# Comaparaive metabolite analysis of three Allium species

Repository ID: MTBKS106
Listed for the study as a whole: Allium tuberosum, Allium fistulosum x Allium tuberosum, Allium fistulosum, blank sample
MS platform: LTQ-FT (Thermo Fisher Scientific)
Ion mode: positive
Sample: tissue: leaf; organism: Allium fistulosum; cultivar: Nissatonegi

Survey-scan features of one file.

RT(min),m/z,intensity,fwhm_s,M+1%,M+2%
53.01,781.560,1.4e4,18,-,-
53.04,629.276,2.5e4,12,-,-
53.04,642.200,1.4e4,8,-,-
53.04,519.132,1.4e4,81,-,-
53.06,381.036,3.7e4,23,-,-
53.06,797.166,2.4e4,17,68,-
53.06,872.186,2.2e4,11,-,-
53.06,1139.697,2.0e4,9,-,-
53.06,1388.857,1.8e4,19,-,-
53.06,1041.320,1.5e4,81,-,-
53.06,716.217,1.5e4,23,-,-
53.09,371.102,2.8e4,43,-,-
53.09,1161.352,1.4e4,11,-,-
53.11,790.251,6.3e4,49,53,-
53.11,864.272,5.0e4,129,66,-
53.11,718.229,4.1e4,123,-,-
53.11,1123.719,3.2e4,14,-,-
53.11,1019.225,2.7e4,21,94,92
53.11,644.209,2.5e4,54,-,-
53.11,779.571,2.2e4,18,-,-
53.11,723.146,2.1e4,28,-,-
53.11,555.168,1.6e4,6,-,-
53.11,811.405,1.5e4,10,-,-
53.11,945.205,1.5e4,15,-,-
53.14,1012.312,7.1e4,96,79,-
53.14,617.517,4.3e4,25,37,-
53.14,938.291,3.4e4,96,-,-
53.14,1088.330,2.1e4,57,71,-
53.14,1016.308,1.9e4,31,-,-
53.14,801.554,1.7e4,16,-,-
53.16,796.598,7.9e4,24,50,-
53.16,966.254,1.3e4,7,-,-
53.21,810.615,2.2e4,21,-,-
53.24,583.407,4.7e4,18,45,-
53.24,661.413,1.4e4,13,-,-
53.26,615.396,2.2e4,15,-,-
53.26,1110.632,2.2e4,12,119,-
53.28,565.406,8.4e4,15,33,-
53.28,435.291,3.8e4,12,-,-
53.31,585.424,2.5e4,17,-,-
53.31,649.413,2.0e4,20,-,-
53.35,702.231,1.6e4,51,-,-
53.38,381.036,3.3e4,31,-,-
53.41,1124.726,2.2e4,29,29,-
53.41,408.254,2.1e4,8,-,-
53.41,1142.666,1.3e4,13,-,-
53.43,1155.591,1.5e4,18,-,-
53.46,379.040,8.4e4,32,7,-
53.46,378.029,3.3e4,10,-,-
53.46,1198.696,2.4e4,16,106,-
53.46,1139.698,1.8e4,15,61,-
53.46,777.538,1.6e4,16,-,-
53.49,408.254,2.6e4,19,-,-
53.49,815.510,2.6e4,16,39,-
53.49,1073.316,2.3e4,123,-,-
53.49,1039.321,1.4e4,11,102,-
53.52,777.556,9.7e4,30,47,-
53.52,799.538,3.9e4,37,41,-
53.52,847.611,2.9e4,34,60,-
53.52,1086.331,2.6e4,115,-,-
53.52,520.140,1.9e4,26,-,-
53.52,864.625,1.9e4,19,-,-
53.52,1140.624,1.8e4,15,-,-
53.52,1184.806,1.8e4,12,133,-
53.55,808.599,5.5e4,34,57,-
53.55,1385.838,4.1e4,34,95,52
53.55,615.489,2.5e4,18,31,-
53.55,794.565,2.4e4,32,-,-
53.55,1152.592,2.4e4,31,74,97
53.55,1186.311,1.5e4,12,-,-
53.57,235.182,8.6e4,6,-,-
53.57,796.529,3.4e4,19,100,-
53.60,661.414,2.0e4,14,-,-
53.60,649.413,1.8e4,24,-,-
53.63,796.587,2.2e4,36,-,-
53.63,1111.135,2.0e4,16,-,-
53.63,795.568,1.6e4,29,-,-
53.65,436.295,2.0e4,14,-,-
53.68,565.407,8.8e4,16,33,-
53.68,435.291,4.0e4,17,-,-
53.68,583.407,3.3e4,14,-,-
53.68,583.427,2.9e4,14,-,-
53.68,861.509,1.7e4,30,-,-
53.70,615.396,2.8e4,19,31,-
53.70,565.397,2.3e4,16,46,-
53.70,1110.635,1.6e4,8,110,-
53.70,581.401,1.6e4,14,-,-
53.73,599.456,1.6e4,19,-,-
53.76,615.490,1.4e4,16,-,-
53.81,617.434,1.8e4,22,-,-
53.84,927.274,1.7e4,18,-,-
53.86,1225.704,7.3e4,29,80,27
53.86,308.001,3.9e4,26,-,-
53.86,309.998,3.7e4,38,-,-
53.86,753.556,3.2e4,24,44,-
53.86,823.610,1.5e4,15,-,-
53.89,639.404,3.4e4,29,-,-
53.89,947.607,2.6e4,24,71,-
53.89,775.538,2.3e4,26,66,-
53.89,1187.697,1.8e4,22,-,-
